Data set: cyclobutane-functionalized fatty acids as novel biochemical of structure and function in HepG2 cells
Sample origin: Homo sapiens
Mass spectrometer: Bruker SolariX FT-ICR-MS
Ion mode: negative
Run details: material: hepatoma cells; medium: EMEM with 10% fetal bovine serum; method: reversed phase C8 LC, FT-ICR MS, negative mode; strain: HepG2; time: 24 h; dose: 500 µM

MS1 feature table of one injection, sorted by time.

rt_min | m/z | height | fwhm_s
25.40 | 1269.699 | 1.3e5 | 8
25.40 | 827.083 | 1.2e5 | 52
25.42 | 892.563 | 1.2e5 | 15
25.42 | 847.566 | 8.4e4 | 10
25.43 | 1474.017 | 1.4e5 | 9
25.46 | 787.547 | 1.1e5 | 9
25.51 | 1606.010 | 1.3e5 | 7
25.51 | 889.518 | 1.1e5 | 4
25.51 | 808.578 | 8.9e4 | 13
25.52 | 262.186 | 9.2e4 | 21
25.54 | 714.542 | 1.2e5 | 13
25.54 | 597.454 | 9.2e4 | 8
25.54 | 258.526 | 6.9e4 | 6
25.55 | 357.250 | 9.8e4 | 12
25.57 | 878.561 | 1.0e5 | 7
25.58 | 1050.641 | 1.1e5 | 5
25.58 | 713.519 | 8.5e4 | 6
25.58 | 142.908 | 7.2e4 | 11
25.60 | 713.498 | 1.0e5 | 8
25.61 | 1483.986 | 1.1e5 | 13
25.61 | 854.559 | 1.0e5 | 13
25.61 | 282.879 | 8.1e4 | 39
25.63 | 824.524 | 9.8e4 | 16
25.64 | 1500.023 | 1.3e5 | 11
25.66 | 148.112 | 6.2e4 | 12
25.67 | 779.522 | 1.4e5 | 9
25.67 | 370.257 | 7.1e4 | 8
25.69 | 846.563 | 1.2e5 | 6
25.69 | 848.557 | 1.1e5 | 39
25.69 | 740.550 | 1.1e5 | 13
25.69 | 270.859 | 9.1e4 | 26
25.70 | 828.086 | 8.4e4 | 9
25.72 | 1065.737 | 1.2e5 | 10
25.72 | 886.592 | 1.0e5 | 6
25.76 | 736.496 | 8.9e4 | 9
25.76 | 742.496 | 8.6e4 | 6
25.81 | 611.533 | 9.3e4 | 9
25.82 | 859.666 | 1.1e5 | 20
25.82 | 395.279 | 8.6e4 | 14
25.84 | 848.602 | 8.8e4 | 5
25.85 | 981.099 | 1.3e5 | 34
25.87 | 1558.004 | 1.2e5 | 8
25.91 | 1030.670 | 1.4e5 | 13
25.91 | 1038.643 | 1.3e5 | 6
25.91 | 775.513 | 1.0e5 | 21
25.94 | 699.482 | 1.4e5 | 43
25.96 | 667.529 | 9.5e4 | 4
26.00 | 1334.992 | 1.2e5 | 8
26.01 | 1361.005 | 1.4e5 | 5
26.04 | 740.541 | 1.2e5 | 13
26.04 | 1523.016 | 1.2e5 | 7
26.04 | 242.850 | 8.4e4 | 8
26.07 | 1500.024 | 1.1e5 | 13
26.07 | 741.484 | 1.1e5 | 9
26.12 | 777.530 | 1.1e5 | 9
26.15 | 832.575 | 1.3e5 | 15
26.15 | 779.545 | 1.2e5 | 13
26.15 | 787.512 | 1.0e5 | 4
26.18 | 1522.006 | 1.1e5 | 7
26.19 | 826.517 | 1.2e5 | 20
26.19 | 800.607 | 8.2e4 | 10
26.21 | 1050.694 | 1.3e5 | 8
26.24 | 511.400 | 1.3e5 | 13
26.24 | 830.516 | 1.3e5 | 10
26.27 | 275.531 | 9.0e4 | 82
26.27 | 264.195 | 8.8e4 | 12
26.27 | 153.516 | 8.7e4 | 12
26.27 | 191.640 | 6.7e4 | 10
26.28 | 827.563 | 8.4e4 | 7
26.33 | 1550.027 | 1.3e5 | 11
26.33 | 998.720 | 1.2e5 | 5
26.34 | 970.691 | 1.1e5 | 6
26.36 | 826.517 | 1.2e5 | 15
26.37 | 762.511 | 1.3e5 | 14
26.37 | 1005.765 | 9.0e4 | 6
26.39 | 1036.691 | 1.2e5 | 18
26.39 | 839.542 | 1.0e5 | 8
26.42 | 878.567 | 1.3e5 | 9
26.42 | 826.559 | 1.2e5 | 20
26.45 | 859.667 | 1.3e5 | 33
26.46 | 1732.168 | 1.0e5 | 6
26.46 | 819.552 | 8.9e4 | 27
26.46 | 943.671 | 8.5e4 | 8
26.48 | 691.592 | 1.4e5 | 9
26.48 | 1168.712 | 1.4e5 | 8
26.49 | 779.500 | 1.2e5 | 11
26.49 | 344.257 | 1.1e5 | 5
26.49 | 756.527 | 1.1e5 | 19
26.51 | 1420.028 | 9.6e4 | 4
26.52 | 960.669 | 1.3e5 | 6
26.52 | 1538.032 | 1.3e5 | 9
26.52 | 358.257 | 1.2e5 | 17
26.52 | 1169.717 | 1.1e5 | 4
26.52 | 495.730 | 8.2e4 | 6
26.54 | 1503.043 | 1.4e5 | 19
26.54 | 981.099 | 1.1e5 | 12
26.54 | 335.584 | 6.9e4 | 8
26.55 | 486.725 | 1.0e5 | 12
26.55 | 1447.046 | 9.9e4 | 17
26.55 | 148.716 | 9.7e4 | 13
26.55 | 143.312 | 9.2e4 | 13
26.57 | 1514.027 | 1.2e5 | 16
26.57 | 832.575 | 8.4e4 | 5
26.58 | 185.640 | 7.4e4 | 6
26.60 | 742.598 | 1.4e5 | 7
26.60 | 1474.013 | 1.3e5 | 8
26.60 | 239.519 | 7.7e4 | 10
26.61 | 495.396 | 8.2e4 | 8
26.66 | 972.707 | 1.4e5 | 33
26.67 | 1528.055 | 1.3e5 | 10
26.67 | 647.453 | 1.1e5 | 8
26.67 | 854.557 | 1.0e5 | 13
26.69 | 638.580 | 1.1e5 | 12
26.69 | 765.507 | 9.6e4 | 13
26.70 | 959.726 | 9.1e4 | 5
26.72 | 1035.708 | 1.1e5 | 5
26.72 | 262.858 | 7.8e4 | 27
26.73 | 859.667 | 1.4e5 | 12
26.73 | 1033.793 | 8.4e4 | 6
26.75 | 1046.700 | 1.2e5 | 8
26.75 | 779.546 | 1.2e5 | 13
26.75 | 1006.766 | 1.1e5 | 11
26.76 | 1028.748 | 1.1e5 | 14
26.78 | 760.494 | 9.1e4 | 9
26.78 | 1008.783 | 8.5e4 | 4
26.79 | 1504.045 | 8.6e4 | 10
26.81 | 652.575 | 1.2e5 | 8
26.82 | 1025.719 | 1.3e5 | 8
26.82 | 708.599 | 1.1e5 | 6
26.84 | 1005.765 | 1.3e5 | 22
26.87 | 679.593 | 1.2e5 | 11
26.94 | 704.508 | 1.0e5 | 13
26.94 | 801.468 | 8.1e4 | 12
26.96 | 874.638 | 1.2e5 | 10
26.96 | 1001.689 | 1.1e5 | 11
26.96 | 901.645 | 8.4e4 | 6
26.99 | 1033.796 | 1.3e5 | 7
26.99 | 897.634 | 9.0e4 | 11
26.99 | 451.446 | 7.6e4 | 14
27.06 | 841.556 | 9.3e4 | 10
27.06 | 230.881 | 8.2e4 | 6
27.09 | 1197.746 | 1.2e5 | 10
27.09 | 815.544 | 1.1e5 | 6
27.09 | 1528.059 | 1.0e5 | 13
27.12 | 951.677 | 1.1e5 | 7
27.12 | 384.788 | 7.9e4 | 15
27.14 | 384.273 | 7.7e4 | 18
27.15 | 153.719 | 7.5e4 | 11
27.18 | 344.929 | 7.2e4 | 5
27.20 | 926.666 | 1.2e5 | 13
27.20 | 1051.759 | 1.0e5 | 4
27.21 | 977.691 | 1.1e5 | 11
27.23 | 732.529 | 1.1e5 | 8
27.23 | 700.514 | 8.2e4 | 13
27.26 | 1004.709 | 1.1e5 | 4
27.27 | 249.198 | 1.2e5 | 77
27.27 | 258.858 | 7.6e4 | 4
27.29 | 726.528 | 1.1e5 | 19
27.29 | 918.722 | 1.0e5 | 6
27.30 | 663.554 | 9.3e4 | 18
27.33 | 779.545 | 8.4e4 | 6
27.35 | 904.663 | 1.3e5 | 9
27.35 | 828.541 | 1.0e5 | 8
27.36 | 878.567 | 1.1e5 | 7
27.38 | 707.622 | 8.9e4 | 7
27.38 | 981.097 | 7.8e4 | 11
27.39 | 738.491 | 1.1e5 | 23
27.41 | 874.638 | 1.3e5 | 13
27.42 | 926.666 | 1.1e5 | 7
27.42 | 309.249 | 6.7e4 | 8
27.44 | 1429.940 | 1.3e5 | 32
27.44 | 714.492 | 1.1e5 | 27
27.44 | 993.744 | 1.0e5 | 9
27.44 | 1019.808 | 1.0e5 | 6
27.44 | 675.483 | 7.0e4 | 7
27.45 | 859.667 | 1.4e5 | 14
27.45 | 909.714 | 1.3e5 | 8
27.45 | 818.570 | 9.5e4 | 15
27.47 | 258.858 | 7.0e4 | 13
27.48 | 994.748 | 1.1e5 | 4
27.52 | 1430.944 | 1.4e5 | 5
27.57 | 878.568 | 1.2e5 | 24
27.58 | 918.723 | 1.1e5 | 8
27.58 | 981.099 | 8.5e4 | 7
27.58 | 724.601 | 8.3e4 | 12
27.60 | 941.693 | 1.4e5 | 4
27.60 | 720.635 | 1.2e5 | 5
27.60 | 778.545 | 1.0e5 | 17
27.61 | 747.531 | 1.4e5 | 9
27.61 | 479.477 | 8.4e4 | 5
27.64 | 738.491 | 9.1e4 | 19
27.69 | 828.556 | 1.3e5 | 38
27.69 | 802.460 | 1.1e5 | 15
27.70 | 231.553 | 7.5e4 | 4
27.72 | 969.744 | 1.2e5 | 6
27.75 | 1018.802 | 7.3e4 | 7
27.76 | 814.540 | 1.3e5 | 34
27.79 | 972.697 | 1.2e5 | 11
27.81 | 327.266 | 9.1e4 | 9
27.82 | 1632.197 | 1.1e5 | 4
27.84 | 309.921 | 9.8e4 | 7
27.87 | 857.587 | 1.1e5 | 10
27.87 | 744.502 | 1.1e5 | 7
27.88 | 813.526 | 8.3e4 | 4
27.91 | 359.779 | 1.1e5 | 25
27.91 | 372.285 | 1.0e5 | 18
27.91 | 1033.747 | 8.7e4 | 6
27.91 | 240.191 | 7.8e4 | 22
27.93 | 752.542 | 1.0e5 | 27
27.93 | 256.867 | 8.7e4 | 23
27.94 | 744.572 | 1.3e5 | 15
27.94 | 812.522 | 1.3e5 | 39
27.94 | 745.514 | 1.2e5 | 30
27.94 | 778.545 | 8.6e4 | 6
27.94 | 995.737 | 8.5e4 | 11
27.96 | 1441.031 | 1.2e5 | 13
27.96 | 719.569 | 1.2e5 | 5
27.97 | 943.708 | 1.0e5 | 6
27.97 | 479.394 | 6.1e4 | 4
27.99 | 1421.042 | 1.3e5 | 12
27.99 | 708.635 | 1.1e5 | 14
28.00 | 787.511 | 1.4e5 | 23
28.00 | 143.715 | 1.1e5 | 26
28.00 | 1517.068 | 1.0e5 | 6
28.00 | 744.584 | 9.1e4 | 7
28.00 | 717.511 | 8.6e4 | 4
28.02 | 797.570 | 1.0e5 | 15
28.03 | 782.518 | 9.2e4 | 12
28.03 | 714.493 | 7.6e4 | 11
28.05 | 1596.229 | 1.4e5 | 4
28.05 | 719.559 | 1.3e5 | 25
28.05 | 1450.018 | 1.2e5 | 11
28.06 | 950.773 | 1.2e5 | 4
28.06 | 933.747 | 9.2e4 | 5
28.06 | 316.279 | 6.2e4 | 6
28.08 | 671.067 | 1.4e5 | 51
28.08 | 718.464 | 9.0e4 | 8
28.09 | 853.556 | 1.1e5 | 21
28.11 | 764.505 | 9.5e4 | 30
28.12 | 857.588 | 9.4e4 | 9
28.14 | 1620.246 | 1.1e5 | 9
28.15 | 507.507 | 9.7e4 | 7
28.18 | 1012.752 | 1.1e5 | 8
28.20 | 778.556 | 1.4e5 | 23
28.21 | 1000.795 | 1.3e5 | 4
28.21 | 961.778 | 1.2e5 | 7
28.21 | 324.618 | 6.9e4 | 4
28.23 | 716.508 | 1.2e5 | 14
28.24 | 999.790 | 1.2e5 | 13
28.24 | 315.945 | 1.2e5 | 21
28.26 | 307.273 | 5.7e4 | 10
28.27 | 964.752 | 1.2e5 | 8
28.44 | 443.878 | 1.1e5 | 12
28.60 | 947.764 | 1.4e5 | 15
28.60 | 904.698 | 1.3e5 | 7
28.66 | 796.566 | 9.6e4 | 12
28.70 | 849.696 | 1.3e5 | 7
28.72 | 904.697 | 9.6e4 | 12
28.73 | 826.538 | 1.2e5 | 50
28.75 | 915.740 | 1.0e5 | 11
28.76 | 743.525 | 7.2e4 | 6
28.78 | 758.552 | 1.3e5 | 38
28.78 | 856.585 | 1.3e5 | 16
28.79 | 671.067 | 1.1e5 | 13
28.79 | 770.552 | 1.1e5 | 6
28.81 | 831.571 | 1.1e5 | 11
28.82 | 1404.938 | 1.0e5 | 8
28.84 | 827.541 | 1.1e5 | 10
28.87 | 1003.822 | 1.2e5 | 6
28.87 | 768.537 | 8.3e4 | 13
28.87 | 258.858 | 6.5e4 | 13
28.90 | 742.522 | 1.2e5 | 56
28.94 | 920.729 | 1.1e5 | 8
28.96 | 806.571 | 1.0e5 | 43
29.06 | 671.067 | 1.0e5 | 15
29.06 | 651.199 | 7.4e4 | 5
29.11 | 827.083 | 1.1e5 | 14
29.12 | 767.525 | 1.3e5 | 7
29.14 | 1031.852 | 1.0e5 | 11
29.20 | 749.553 | 1.2e5 | 6
29.21 | 258.858 | 8.2e4 | 10
29.30 | 904.697 | 8.2e4 | 16
29.35 | 1264.958 | 1.1e5 | 4
29.36 | 671.068 | 1.2e5 | 24
29.36 | 829.558 | 1.0e5 | 9
29.38 | 822.579 | 1.0e5 | 11
29.42 | 1253.998 | 1.3e5 | 11
29.47 | 827.081 | 1.1e5 | 9
29.47 | 716.508 | 9.8e4 | 19
29.47 | 1403.931 | 9.0e4 | 5
29.47 | 801.469 | 7.6e4 | 6
29.48 | 1228.986 | 1.3e5 | 13
29.50 | 826.538 | 1.2e5 | 6
29.50 | 904.698 | 1.1e5 | 11
29.50 | 459.196 | 7.4e4 | 10
29.59 | 959.799 | 9.2e4 | 7
29.62 | 852.552 | 1.2e5 | 16
29.76 | 856.584 | 1.1e5 | 13
29.78 | 1231.002 | 1.0e5 | 11
29.79 | 904.698 | 1.0e5 | 13
29.82 | 459.196 | 8.1e4 | 11
29.85 | 831.574 | 9.3e4 | 12
29.88 | 1005.613 | 1.1e5 | 8
29.90 | 887.709 | 1.3e5 | 5
29.91 | 749.554 | 7.1e4 | 6
29.96 | 766.520 | 1.0e5 | 11
29.97 | 826.538 | 9.2e4 | 7
30.06 | 831.573 | 9.4e4 | 8
30.08 | 852.553 | 1.2e5 | 12
30.23 | 827.085 | 1.1e5 | 13
30.26 | 826.539 | 9.2e4 | 9
30.27 | 719.527 | 8.9e4 | 14
30.35 | 751.514 | 1.3e5 | 108
30.35 | 852.551 | 1.0e5 | 12
30.44 | 856.584 | 9.1e4 | 15
30.45 | 766.520 | 1.2e5 | 12
30.50 | 780.573 | 1.0e5 | 10
30.51 | 719.527 | 8.6e4 | 5
30.54 | 829.557 | 1.1e5 | 10
30.57 | 671.068 | 9.8e4 | 12
30.62 | 827.082 | 1.3e5 | 39
30.63 | 742.522 | 1.1e5 | 13
30.78 | 719.527 | 6.9e4 | 13
30.81 | 671.069 | 9.8e4 | 7
30.81 | 766.521 | 8.9e4 | 6
30.81 | 829.557 | 8.0e4 | 7
30.85 | 826.539 | 7.8e4 | 6
31.05 | 844.509 | 8.7e4 | 6
31.09 | 857.586 | 7.4e4 | 6
31.12 | 798.582 | 9.9e4 | 16
31.14 | 856.582 | 1.0e5 | 20
31.18 | 829.557 | 1.0e5 | 4
31.23 | 806.572 | 1.2e5 | 36
31.32 | 800.466 | 1.3e5 | 14
31.32 | 459.196 | 9.0e4 | 11
31.32 | 651.193 | 6.7e4 | 6
31.35 | 819.529 | 1.1e5 | 5
31.36 | 856.584 | 1.0e5 | 16
31.39 | 773.570 | 9.0e4 | 10
31.41 | 766.520 | 9.4e4 | 9
31.44 | 829.557 | 1.1e5 | 8
31.54 | 844.509 | 8.7e4 | 9
31.56 | 671.067 | 1.1e5 | 11
31.56 | 805.559 | 8.2e4 | 11
31.59 | 804.540 | 9.1e4 | 6
31.62 | 827.082 | 1.2e5 | 56
31.65 | 981.098 | 8.0e4 | 12
31.66 | 819.529 | 7.2e4 | 8
31.69 | 800.464 | 1.1e5 | 25
31.71 | 805.559 | 1.4e5 | 7
31.71 | 794.519 | 8.2e4 | 8
31.74 | 742.522 | 1.2e5 | 20
31.74 | 459.196 | 8.8e4 | 14
31.75 | 650.671 | 7.3e4 | 5
31.77 | 766.495 | 7.3e4 | 10
31.81 | 829.558 | 9.1e4 | 12
31.86 | 831.572 | 9.1e4 | 7
31.91 | 766.520 | 1.0e5 | 11
31.91 | 844.510 | 8.9e4 | 7
31.96 | 805.559 | 1.4e5 | 11
31.96 | 776.507 | 1.1e5 | 6
31.96 | 776.544 | 1.1e5 | 33
31.97 | 742.523 | 8.2e4 | 10
32.09 | 829.557 | 8.7e4 | 15
32.14 | 719.527 | 6.6e4 | 4
32.18 | 819.529 | 1.2e5 | 24
32.18 | 459.196 | 1.1e5 | 26
32.20 | 806.571 | 1.4e5 | 13
32.21 | 766.520 | 1.2e5 | 39
32.24 | 805.559 | 8.8e4 | 9
32.27 | 800.466 | 8.5e4 | 8
32.36 | 776.544 | 1.2e5 | 15
32.41 | 830.570 | 1.2e5 | 35
32.41 | 806.572 | 1.2e5 | 31
32.45 | 829.557 | 1.2e5 | 18
32.59 | 856.583 | 1.3e5 | 20
32.63 | 852.552 | 1.1e5 | 9
32.65 | 776.507 | 1.3e5 | 12
32.65 | 827.083 | 1.3e5 | 34
32.65 | 805.559 | 1.1e5 | 13
32.66 | 459.196 | 7.7e4 | 11
32.68 | 819.529 | 1.3e5 | 150
32.71 | 981.097 | 1.3e5 | 5
32.77 | 776.544 | 1.3e5 | 18
32.80 | 742.522 | 9.7e4 | 22
32.83 | 749.552 | 7.8e4 | 6
32.84 | 671.068 | 1.2e5 | 64
32.92 | 852.551 | 1.1e5 | 6
32.96 | 830.570 | 1.3e5 | 25
32.96 | 459.196 | 8.0e4 | 19
33.02 | 844.509 | 1.1e5 | 12
33.02 | 804.542 | 1.0e5 | 11
33.05 | 794.517 | 8.6e4 | 8
33.09 | 718.523 | 1.2e5 | 39
33.14 | 776.505 | 1.3e5 | 16
33.17 | 800.464 | 9.8e4 | 8
33.23 | 804.542 | 9.4e4 | 6
33.30 | 749.553 | 7.4e4 | 8
33.33 | 766.521 | 8.0e4 | 17
33.36 | 742.522 | 1.1e5 | 16
